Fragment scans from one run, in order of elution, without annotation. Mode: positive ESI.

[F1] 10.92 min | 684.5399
```
239.0546  1000;
221.0469  262;
240.0619  144;
616.5358  104;
257.0677  99;
617.5300  85;
295.1165  72;
313.1321  71;
223.0601  65;
222.0500  59;
195.0666  42;
196.0759  41;
241.0680  38;
401.3218  38
```

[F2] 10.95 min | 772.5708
```
772.5658  1000;
335.2192  320;
391.2803  132;
575.4293  131;
519.3591  109;
425.2761  107;
424.2700  106;
237.1590  71;
223.1080  70;
294.1403  69;
392.2768  68;
185.0863  67;
660.4335  63;
264.2744  60
```

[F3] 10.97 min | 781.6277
```
184.0731  1000;
336.1436  873;
290.1406  503;
318.1346  327;
246.1496  258;
274.1487  191;
244.1358  158;
291.1423  132;
779.5824  127;
337.1467  126;
316.1167  102;
185.0795  100;
334.1258  90;
597.4844  88
```

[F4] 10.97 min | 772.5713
```
772.5631  1000;
335.2176  547;
391.2870  395;
322.1302  133;
336.2201  104;
770.6200  90;
278.1375  81;
392.2789  79;
691.5144  71;
251.1422  70;
353.3218  69;
194.1312  69;
543.4982  69;
575.5341  69
```

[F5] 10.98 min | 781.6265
```
184.0738  1000;
336.1443  627;
290.1372  522;
246.1482  277;
318.1326  247;
244.1308  243;
337.1480  128;
721.4724  121;
185.0754  94;
291.1414  91;
308.1483  89;
292.1620  77;
672.4498  71;
300.1205  63
```

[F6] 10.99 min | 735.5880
```
391.2619  1000;
497.2755  603;
521.3927  450;
735.5930  368;
409.2700  345;
522.4007  270;
733.4590  268;
651.5186  259;
392.2637  237;
279.1352  234;
297.1518  187;
498.2816  168;
599.4989  144;
441.2159  138
```

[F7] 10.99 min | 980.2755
```
355.0674  1000;
429.0892  864;
359.0288  650;
299.0644  523;
239.0962  384;
281.0482  374;
221.0845  281;
360.0291  236;
225.0402  209;
341.0158  203;
415.0367  195;
434.1771  189;
431.0843  175;
474.9944  166
```

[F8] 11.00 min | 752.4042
```
709.3804  1000;
711.3774  663;
710.3810  487;
712.3821  233;
691.5208  122;
692.4924  93;
453.2185  79;
250.1963  72;
691.4888  70;
579.3852  57;
175.1312  53;
285.0108  51;
713.4063  51;
170.9962  50
```

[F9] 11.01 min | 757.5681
```
757.5690  1000;
184.0734  211;
645.4419  78;
431.2460  29;
646.4483  27;
496.3321  26;
755.5053  26;
309.0943  23;
561.3916  22;
425.2468  18;
754.6082  17;
395.3490  17;
515.3995  17;
277.2830  17
```

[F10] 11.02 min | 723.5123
```
723.5088  1000;
583.3538  482;
705.5006  456;
583.4588  322;
706.4998  317;
584.3647  159;
579.3634  147;
607.3939  103;
240.1814  100;
580.3644  95;
444.2024  89;
543.3950  77;
557.3225  70;
507.2511  69
```

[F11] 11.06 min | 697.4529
```
639.4916  1000;
191.1389  448;
271.1117  325;
640.5045  255;
215.0558  175;
641.5130  155;
694.5146  151;
576.4965  136;
309.1982  130;
695.3743  130;
695.5703  130;
190.1748  129;
343.1880  125;
639.6163  122
```

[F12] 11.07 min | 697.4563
```
639.4935  1000;
640.4938  580;
695.4413  212;
249.1533  197;
215.0595  192;
598.5087  192;
305.1688  190;
694.4412  188;
191.1096  183;
694.3732  177;
362.2283  168;
524.2637  166;
363.1805  161;
287.1559  155
```

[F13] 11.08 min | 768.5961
```
480.3354  1000;
424.2689  919;
481.3331  401;
554.4043  369;
425.2702  360;
526.4068  289;
442.2808  227;
396.2762  224;
640.4923  213;
278.1381  197;
184.0729  193;
284.1487  193;
368.2072  174;
238.0734  171
```

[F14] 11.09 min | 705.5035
```
639.4987  1000;
705.5115  652;
453.2173  638;
561.4854  510;
579.3552  391;
215.0434  305;
327.0807  267;
593.4029  258;
703.5220  257;
645.4983  227;
646.5149  176;
398.2661  165;
355.0724  156;
580.3723  151
```

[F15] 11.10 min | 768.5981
```
480.3300  1000;
424.2701  613;
350.1939  437;
442.2824  377;
481.3362  346;
238.0719  344;
425.2654  318;
498.3375  295;
368.2070  292;
705.4922  266;
396.2754  203;
266.1407  194;
611.4568  194;
284.1484  191
```

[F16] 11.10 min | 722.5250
```
705.5018  1000;
579.3616  439;
289.2339  135;
706.5148  129;
443.1870  108;
207.1483  103;
553.4646  98;
583.4774  98;
580.3582  94;
584.4714  90;
583.3467  85;
703.4681  85;
215.0436  83;
453.2133  83
```

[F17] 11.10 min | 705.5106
```
453.2216  1000;
639.5013  984;
579.3560  859;
580.3732  834;
703.5084  723;
350.1606  698;
562.4830  693;
561.4793  501;
341.2066  343;
455.2185  319;
263.2398  313;
355.0796  285;
565.3983  280;
477.3331  277
```

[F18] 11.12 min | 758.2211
```
299.0618  1000;
359.0291  567;
281.0511  398;
415.0347  371;
239.0943  319;
184.0729  308;
360.0296  261;
225.0413  258;
300.0614  249;
341.0174  237;
639.4932  218;
355.0704  209;
416.0424  183;
429.0847  168
```

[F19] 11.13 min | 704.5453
```
434.2896  1000;
304.1536  900;
322.1650  806;
639.4879  742;
350.1583  607;
561.4867  554;
704.5446  531;
286.1418  409;
462.2821  365;
276.1599  298;
287.1465  282;
579.3517  268;
351.1647  258;
268.1355  231
```

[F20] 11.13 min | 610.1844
```
355.0721  1000;
285.0104  681;
299.0594  467;
239.0954  466;
418.9917  281;
356.0701  236;
281.0490  225;
357.0721  224;
267.0018  215;
400.9915  198;
286.0033  151;
301.0600  140;
300.0630  112;
221.0800  109
```

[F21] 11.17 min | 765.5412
```
765.5383  1000;
705.4911  246;
622.4910  228;
579.3646  196;
453.2148  187;
640.4849  175;
599.5110  172;
283.0455  170;
287.0052  164;
719.4596  151;
706.5091  143;
300.0690  142;
282.0551  138;
239.0916  122
```

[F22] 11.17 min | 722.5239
```
705.4942  1000;
579.3636  502;
706.5080  470;
453.2206  315;
580.3583  264;
581.3701  180;
722.5226  158;
454.2243  146;
707.4943  144;
681.4368  137;
327.0767  108;
562.4929  106;
604.5558  104;
324.1389  99
```

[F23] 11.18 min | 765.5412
```
765.5392  1000;
705.4937  323;
579.3587  260;
621.4815  215;
622.4896  183;
720.4560  110;
480.3292  98;
600.5010  98;
184.0722  97;
706.4955  97;
300.0590  93;
359.0618  91;
719.4672  89;
360.0435  85
```

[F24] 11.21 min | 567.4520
```
231.0780  1000;
175.0178  476;
282.2815  229;
249.0902  207;
311.3260  150;
285.2930  146;
194.0155  132;
564.5430  131;
315.1806  126;
388.2160  112;
499.2422  105;
281.2921  102;
565.5822  96;
389.2187  95
```

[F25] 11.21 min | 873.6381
```
873.6400  1000;
307.2627  283;
276.0988  131;
639.4930  119;
268.0603  110;
667.4518  107;
253.2510  96;
806.5577  91;
501.4171  84;
805.6025  84;
454.0450  74;
564.3812  74;
627.2005  72;
744.4122  70
```

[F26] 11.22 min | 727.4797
```
727.4810  1000;
583.4802  90;
725.4595  34;
582.3643  31;
706.4992  29;
584.4729  28;
707.5045  25;
580.3535  25;
724.4985  24;
587.5124  22;
708.5292  21;
447.2957  19;
329.2487  19;
561.4672  18
```

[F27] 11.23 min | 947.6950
```
947.6873  1000;
651.4429  105;
945.6342  88;
945.7515  83;
463.2419  75;
709.1954  61;
886.7077  61;
856.6321  59;
613.4866  58;
279.2291  58;
299.0769  56;
305.2247  52;
653.4600  52;
600.5118  51
```

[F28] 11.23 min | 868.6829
```
307.2621  1000;
308.2658  276;
744.4077  211;
865.6003  200;
215.1635  139;
374.9865  119;
223.1730  118;
395.3015  117;
802.5517  117;
378.2738  115;
275.2002  111;
584.3115  111;
608.4069  109;
296.0771  107
```

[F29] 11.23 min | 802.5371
```
619.4687  1000;
597.5014  529;
800.5926  431;
620.4709  421;
236.0266  345;
743.4606  327;
538.2289  287;
744.4720  272;
800.5500  264;
525.3089  254;
589.3787  249;
767.4422  242;
748.4727  234;
692.4635  229
```

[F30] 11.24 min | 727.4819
```
727.4816  1000;
584.4771  46;
580.3672  38;
561.4819  36;
725.5025  33;
708.5422  26;
447.3001  25;
583.4628  23;
707.5038  22;
259.2405  22;
709.5128  22;
262.1826  21;
319.2803  21;
584.3708  21
```

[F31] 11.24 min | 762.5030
```
184.0716  1000;
621.4844  918;
719.4607  750;
705.5023  522;
706.5051  494;
579.3541  483;
299.0630  479;
599.5043  392;
185.0843  390;
300.0597  388;
416.0398  348;
361.0379  292;
760.5542  290;
580.3796  250
```

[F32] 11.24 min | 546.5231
```
206.1885  1000;
234.2218  237;
305.1310  125;
546.5197  125;
206.2484  100;
235.2227  89;
224.2063  74;
284.2621  62;
508.1873  61;
195.1951  57;
291.0963  42;
543.3556  35;
544.4397  35;
386.3171  33
```

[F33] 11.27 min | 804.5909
```
804.5905  1000;
619.4697  196;
575.4971  147;
747.4827  129;
623.4954  117;
692.4695  104;
576.5269  103;
743.4640  89;
279.2343  86;
406.2215  71;
597.4856  70;
667.4254  66;
717.4233  66;
802.5252  65
```

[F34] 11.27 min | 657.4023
```
657.4013  1000;
655.5641  556;
402.3291  220;
563.3755  183;
447.2829  176;
596.4055  160;
345.2200  154;
655.6425  136;
276.1999  129;
348.1790  129;
410.2606  122;
542.4918  120;
655.4564  118;
376.2559  115
```

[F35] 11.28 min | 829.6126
```
829.6119  1000;
705.5042  194;
307.2627  121;
706.4985  69;
554.3034  67;
295.0835  59;
769.5769  59;
552.2885  58;
663.3781  56;
258.0150  53;
419.2332  53;
688.5536  53;
247.1611  52;
555.2792  52
```

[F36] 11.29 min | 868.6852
```
307.2647  1000;
308.2657  224;
310.2843  172;
867.0677  139;
350.2641  136;
306.2440  131;
230.1888  130;
866.6279  122;
305.2380  118;
592.4303  115;
219.1082  113;
391.3507  109;
363.1812  107;
551.4226  107
```

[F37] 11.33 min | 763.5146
```
664.3185  1000;
760.5590  386;
705.5021  361;
551.3220  324;
665.3289  310;
706.4888  284;
719.4536  284;
607.3887  260;
666.3118  252;
663.4549  227;
621.4769  220;
608.2444  216;
720.4709  214;
184.0737  212
```

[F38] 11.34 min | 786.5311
```
607.3886  1000;
551.3254  920;
608.3946  347;
495.2632  343;
552.3317  335;
663.4521  293;
664.4536  187;
496.2706  142;
575.5003  72;
439.2083  66;
665.4527  66;
184.0729  49;
553.3293  49;
610.4000  34
```

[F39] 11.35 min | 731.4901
```
687.4370  1000;
686.4380  580;
647.4204  454;
551.3265  428;
688.4380  324;
648.4301  227;
728.4832  200;
722.3755  181;
663.4493  168;
692.4135  157;
662.4338  142;
720.3824  126;
685.4273  122;
729.4846  110
```

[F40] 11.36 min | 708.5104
```
551.3279  1000;
607.3922  984;
495.2691  664;
552.3322  535;
608.3917  357;
663.4551  285;
496.2704  263;
553.3300  215;
664.4515  184;
647.4180  176;
609.3959  167;
439.2000  98;
705.4995  81;
686.4232  69
```

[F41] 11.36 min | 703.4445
```
685.4380  1000;
686.4372  416;
495.2719  111;
453.2137  111;
687.4395  97;
579.3502  71;
701.4164  64;
686.5771  55;
462.2793  54;
507.9896  53;
551.3280  49;
361.3334  49;
607.3920  46;
337.2729  46
```

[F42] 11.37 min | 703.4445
```
685.4371  1000;
686.4384  327;
579.3541  100;
579.3801  95;
453.2159  82;
561.4877  73;
687.4371  69;
217.1303  46;
219.1319  46;
607.3856  40;
551.3227  38;
453.2768  36;
701.4062  35;
581.3669  35
```

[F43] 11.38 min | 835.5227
```
355.0690  1000;
239.0968  705;
173.0785  691;
356.0665  633;
299.0625  609;
281.0491  481;
685.4376  478;
236.0295  405;
833.5037  370;
225.0507  347;
360.0320  261;
429.0851  255;
686.4332  231;
357.0707  219
```

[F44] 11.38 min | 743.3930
```
685.4329  1000;
686.4394  617;
741.5144  203;
687.4388  171;
607.3926  125;
551.3304  119;
599.4992  117;
495.2707  75;
600.5059  66;
552.3295  58;
685.5502  46;
496.2745  44;
224.0333  38;
663.4749  38
```

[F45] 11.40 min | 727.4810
```
727.4792  1000;
685.4339  617;
686.4391  293;
687.4420  90;
495.2587  29;
707.5071  27;
688.4453  24;
496.2713  23;
553.3330  23;
551.3243  19
```

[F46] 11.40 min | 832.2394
```
355.0693  1000;
299.0606  736;
356.0723  480;
281.0508  307;
415.0378  245;
359.0281  226;
300.0618  198;
357.0676  184;
239.0934  164;
225.0405  141;
341.0164  140;
829.6161  130;
285.0090  130;
221.0845  126
```

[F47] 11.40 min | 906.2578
```
429.0904  1000;
355.0689  947;
359.0287  592;
299.0599  590;
356.0688  478;
225.0442  464;
239.0955  375;
430.0905  348;
281.0488  239;
357.0701  181;
415.0303  179;
341.0212  175;
904.6229  170;
400.9830  134
```

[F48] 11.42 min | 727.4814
```
727.4802  1000;
685.4352  264;
686.4365  122;
552.3309  24;
706.5159  23;
580.3737  22;
708.5082  20;
707.5256  19;
703.4734  13;
709.5028  12;
687.4339  11;
608.3957  11;
725.5483  11;
495.2662  11
```

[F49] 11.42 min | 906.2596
```
355.0686  1000;
429.0888  713;
299.0611  499;
359.0270  460;
239.0961  428;
430.0871  363;
356.0689  277;
225.0440  238;
341.0155  207;
903.6164  158;
400.9842  142;
281.0523  135;
415.0304  131;
360.0240  126
```

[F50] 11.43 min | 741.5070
```
741.5065  1000;
685.4380  128;
263.2363  76;
599.5123  66;
599.4949  63;
463.2877  54;
738.6483  48;
397.3779  47;
578.4031  42;
684.5773  41;
201.0342  40;
512.3475  40;
255.1550  38;
477.2089  37
```

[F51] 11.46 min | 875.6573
```
875.6483  1000;
873.6432  653;
698.3288  157;
727.4697  149;
217.1044  145;
323.2962  143;
250.0804  137;
595.4592  129;
764.5435  129;
756.4653  123;
286.0750  118;
332.1095  113;
717.4291  108;
841.4470  108
```

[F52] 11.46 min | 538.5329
```
282.2776  1000;
283.2945  169;
281.2923  121;
299.3087  98;
454.2950  66;
409.1791  59;
535.3816  53;
415.2876  50;
436.9294  43;
285.2809  38;
225.1123  34
```

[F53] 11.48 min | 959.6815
```
901.7294  1000;
902.7330  556;
957.7161  274;
903.7296  214;
352.0356  174;
905.7650  166;
955.7108  165;
418.2137  155;
905.7401  155;
760.5897  152;
897.6546  141;
623.5001  137;
820.5995  137;
522.3430  131
```

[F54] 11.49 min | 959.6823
```
901.7278  1000;
902.7356  586;
903.7315  138;
956.7068  119;
905.7639  118;
957.7289  114;
954.6821  107;
393.1554  93;
241.1900  86;
360.1943  80;
649.4020  77;
350.1732  76;
915.6942  75;
253.1437  72
```

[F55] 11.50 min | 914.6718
```
914.6702  1000;
912.6503  163;
912.6837  143;
357.0620  138;
356.0923  122;
311.1142  113;
912.2726  109;
310.1200  99;
504.2507  91;
357.2105  87;
360.1001  83;
420.9882  82;
204.1760  79;
309.1045  77
```

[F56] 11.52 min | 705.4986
```
579.3553  1000;
705.4949  799;
580.3647  575;
453.2153  486;
327.0772  386;
355.0730  235;
607.3878  136;
199.1503  130;
454.2174  126;
617.4943  113;
328.0906  108;
447.2650  106;
240.1373  104;
260.2364  103
```

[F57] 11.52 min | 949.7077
```
949.7084  1000;
945.6761  117;
947.6768  77;
946.7343  59;
889.6972  52;
632.4965  52;
214.1452  46;
653.4653  46;
382.1496  45;
633.5010  40;
373.1251  40;
447.3107  39;
727.5353  36;
415.2425  34
```

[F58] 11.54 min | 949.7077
```
949.7090  1000;
947.6874  132;
945.6470  61;
299.0916  56;
653.4797  56;
631.4871  52;
615.4954  51;
577.3990  50;
616.5114  48;
191.1410  46;
632.5140  46;
637.4744  46;
818.6811  46;
339.3287  45
```

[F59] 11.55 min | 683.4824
```
615.4951  1000;
616.4973  537;
495.2627  532;
551.3271  333;
607.3975  185;
400.3122  122;
608.3989  112;
264.2630  106;
563.3690  104;
283.2824  94;
617.5128  94;
300.2903  87;
389.2543  79;
681.5775  79
```

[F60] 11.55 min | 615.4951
```
615.4916  1000;
357.0725  453;
613.5540  369;
613.4974  323;
449.9715  304;
548.9430  285;
350.1573  278;
398.3714  255;
560.9826  251;
450.3434  243;
613.4598  232;
578.5048  217;
287.0181  205;
394.3087  202
```

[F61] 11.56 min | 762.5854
```
762.5924  1000;
705.5044  728;
606.4772  342;
706.6296  340;
579.3564  290;
651.4639  245;
453.2138  206;
327.0780  194;
580.3550  166;
621.5021  161;
334.2092  156;
607.4819  155;
760.5496  145;
599.5046  142
```

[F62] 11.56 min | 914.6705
```
914.6636  1000;
912.6616  167;
349.1257  110;
334.1016  91;
275.0696  90;
912.7812  90;
320.2309  80;
361.0177  80;
261.2214  79;
553.9969  79;
441.2506  77;
300.0533  66;
329.1195  64;
504.2577  63
```

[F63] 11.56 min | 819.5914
```
819.5924  1000;
817.5810  495;
706.5206  261;
707.5421  126;
662.5330  99;
705.4423  80;
252.1993  69;
795.5391  68;
389.2082  64;
641.5081  64;
600.5117  62;
705.5035  60;
265.1092  55;
794.0472  55
```

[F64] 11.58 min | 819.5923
```
819.5940  1000;
817.5770  197;
707.5174  119;
706.5305  80;
662.5392  78;
175.1313  55;
705.4464  54;
392.2616  53;
663.5427  53;
705.5056  52;
438.2898  49;
601.5177  49;
436.2663  48;
297.2740  44
```

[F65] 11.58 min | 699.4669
```
641.5105  1000;
642.5117  392;
697.5576  278;
352.2479  253;
355.0652  228;
263.2398  221;
322.2953  202;
598.4898  190;
341.0181  178;
699.4603  178;
369.2387  171;
445.2834  171;
285.0287  167;
306.2741  163
```

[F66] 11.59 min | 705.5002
```
641.5081  1000;
705.5057  800;
579.3575  700;
453.2166  485;
580.3567  435;
327.0754  280;
303.0198  205;
641.5543  174;
702.4631  168;
421.1932  130;
360.0308  121;
561.4761  116;
427.3088  115;
554.3853  115
```

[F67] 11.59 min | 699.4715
```
641.5165  1000;
642.5331  497;
643.5151  307;
429.0825  176;
697.6439  173;
615.5331  159;
369.1204  157;
258.0993  139;
562.4742  139;
324.2553  123;
372.1210  120;
697.5966  118;
561.4915  116;
317.2086  113
```

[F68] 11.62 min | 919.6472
```
919.6503  1000;
917.6311  440;
917.7300  252;
915.6538  220;
857.6095  166;
312.1190  160;
249.1076  151;
916.7098  127;
311.1072  120;
616.3763  111;
699.4741  107;
301.1394  105;
311.2971  103;
859.6142  102
```

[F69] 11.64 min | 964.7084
```
964.7132  1000;
902.7303  602;
901.7206  560;
903.7406  462;
308.2651  280;
904.7346  206;
310.2873  167;
388.1329  164;
245.1051  155;
497.2804  154;
307.2611  147;
313.2734  139;
961.7290  133;
309.2784  126
```

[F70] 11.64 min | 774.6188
```
706.6253  1000;
285.0086  215;
707.6298  215;
772.6104  176;
383.8846  163;
729.6316  161;
313.1929  160;
505.3426  145;
641.5179  129;
693.9970  129;
759.5100  129;
552.3441  127;
561.4921  127;
355.0726  125
```

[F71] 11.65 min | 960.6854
```
901.7216  1000;
902.7291  516;
309.2797  292;
307.2634  242;
310.2878  235;
903.7560  208;
289.2579  128;
328.2265  117;
621.4880  116;
349.1742  94;
574.3964  89;
904.7405  88;
439.3580  85;
552.1769  82
```

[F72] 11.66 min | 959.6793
```
901.7285  1000;
902.7253  391;
307.2601  331;
309.2808  330;
903.7178  255;
621.4811  145;
904.7510  96;
308.2641  86;
347.2677  69;
310.2818  68;
440.3351  68;
606.3113  58;
263.2388  55;
243.2054  50
```

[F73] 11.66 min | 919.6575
```
308.2686  1000;
309.2827  734;
917.7167  622;
917.6288  590;
310.2870  510;
311.1067  481;
312.1128  438;
599.4959  424;
311.2897  315;
860.4331  287;
295.1740  264;
197.0847  249;
603.5293  241;
307.2645  232
```

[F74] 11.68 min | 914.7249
```
307.2635  1000;
309.2784  976;
310.2820  395;
311.1159  186;
308.2649  109;
293.1672  102;
912.6492  82;
641.5179  51;
450.2823  47;
391.2847  39;
228.0765  38;
599.4961  38;
637.5057  34;
619.5463  34
```

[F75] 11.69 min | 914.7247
```
309.2777  1000;
307.2622  698;
310.2820  205;
311.1099  139;
308.2651  137;
599.4962  90;
351.2943  75;
313.1171  65;
914.7316  53;
337.1540  47;
291.2626  40;
745.4754  39;
341.0179  39;
357.0582  38
```

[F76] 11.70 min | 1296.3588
```
371.1024  1000;
355.0698  841;
429.0904  761;
445.1168  585;
356.0674  369;
503.1101  361;
447.1230  326;
299.0612  291;
359.0298  280;
373.0958  277;
431.0860  218;
239.0977  212;
285.0118  207;
372.0969  184
```

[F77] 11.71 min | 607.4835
```
271.1078  1000;
215.0488  299;
337.2636  217;
323.2084  205;
440.3992  179;
329.2418  165;
604.4114  155;
401.9846  149;
325.2086  137;
187.0144  133;
355.0605  116;
279.1908  110;
239.0949  108;
541.3245  88
```

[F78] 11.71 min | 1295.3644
```
355.0698  1000;
371.1023  524;
429.0866  484;
445.1206  462;
372.0990  433;
299.0629  326;
373.0993  318;
356.0694  285;
359.0212  275;
281.0478  227;
430.0895  222;
415.0323  174;
446.1085  166;
300.0693  155
```

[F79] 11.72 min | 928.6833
```
928.6835  1000;
926.6694  213;
362.1681  136;
925.7128  94;
380.1722  81;
279.0889  79;
313.0892  76;
925.0222  76;
317.1547  76;
373.0968  73;
875.7123  70;
375.2762  66;
222.0784  64;
570.9014  64
```

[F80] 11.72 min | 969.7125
```
901.7194  1000;
902.7266  362;
599.5098  167;
903.7260  156;
193.1241  139;
841.5990  112;
532.4503  98;
621.4846  94;
967.5984  91;
967.7198  91;
966.7094  86;
320.0694  84;
309.1236  83;
868.5620  80
```

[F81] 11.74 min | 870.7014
```
309.2796  1000;
307.2656  563;
310.2817  429;
308.2652  200;
334.2795  78;
710.5320  76;
312.0981  75;
206.0175  72;
447.2821  68;
177.0858  66;
513.2515  65;
598.0230  58;
342.1216  57;
573.4725  57
```

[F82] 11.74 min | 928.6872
```
928.6837  1000;
337.1622  126;
926.6920  100;
380.1695  98;
221.0772  88;
323.1083  88;
396.2392  85;
285.9991  83;
496.3120  81;
290.0322  73;
382.1837  71;
352.1577  70;
345.0231  67;
313.0904  66
```

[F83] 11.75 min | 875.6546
```
875.6544  1000;
309.2788  66;
308.2645  50;
310.2816  37;
307.2600  37;
311.2917  27;
873.0955  24;
386.1660  16;
871.6209  15;
871.7109  14;
872.6328  14;
543.1233  13;
872.5792  13;
639.4011  13
```

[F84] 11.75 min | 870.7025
```
307.2637  1000;
309.2766  952;
308.2670  281;
310.2801  191;
311.2873  101;
353.3008  53;
484.3846  53;
237.1779  49;
537.5204  48;
447.2847  43;
351.2263  43;
289.2452  41;
867.7986  40;
521.3707  38
```

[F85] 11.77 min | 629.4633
```
629.4637  1000;
489.3039  392;
627.9437  194;
627.4371  124;
359.0510  92;
216.0489  88;
485.4576  88;
285.9988  87;
223.0676  84;
293.0872  79;
490.3072  74;
299.0598  72;
355.0685  72;
353.6891  70
```

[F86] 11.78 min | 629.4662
```
629.4639  1000;
489.3079  740;
175.0125  221;
490.3218  217;
372.2516  208;
488.3653  183;
431.0765  181;
251.0520  177;
583.2393  171;
350.1455  165;
627.4925  165;
627.9477  158;
355.0676  150;
285.0140  144
```

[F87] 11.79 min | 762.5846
```
762.5864  1000;
650.4584  255;
705.4894  55;
408.2050  54;
539.3340  54;
760.5409  46;
306.1324  45;
520.3243  44;
538.3430  44;
299.0635  43;
334.1264  42;
652.4671  39;
759.5630  35;
334.2032  33
```

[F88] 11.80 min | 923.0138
```
923.0168  1000;
380.1661  574;
362.1569  496;
919.6390  232;
344.1486  212;
323.1108  206;
919.7149  191;
677.9849  184;
920.6847  175;
381.1841  157;
286.1394  155;
335.2779  153;
464.3187  149;
189.0876  143
```

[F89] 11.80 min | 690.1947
```
361.0247  1000;
360.0286  694;
343.0159  521;
359.0337  475;
357.0734  409;
432.0889  401;
356.0695  384;
341.0206  349;
355.0696  309;
342.0170  302;
222.0895  292;
344.0119  291;
362.0270  289;
301.0651  276
```

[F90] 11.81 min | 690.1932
```
361.0272  1000;
343.0150  759;
359.0256  726;
239.0930  703;
356.0722  686;
432.0900  681;
358.0667  613;
344.0115  512;
241.0914  472;
360.0340  427;
431.0815  425;
342.0202  408;
363.0225  384;
362.0319  378
```

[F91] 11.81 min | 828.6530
```
285.0984  1000;
307.2591  918;
309.2760  615;
308.2726  439;
267.0812  280;
311.2828  221;
567.3928  210;
416.3798  209;
453.3185  192;
705.4944  182;
353.1513  155;
331.1799  151;
239.0858  144;
303.1125  144
```

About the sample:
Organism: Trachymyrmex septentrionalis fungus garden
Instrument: maXis
Sample: method: C18 reversed phase, ESI, maXis Q-TOF; extract: dichloromethane/methanol; material: fungus garden
Title: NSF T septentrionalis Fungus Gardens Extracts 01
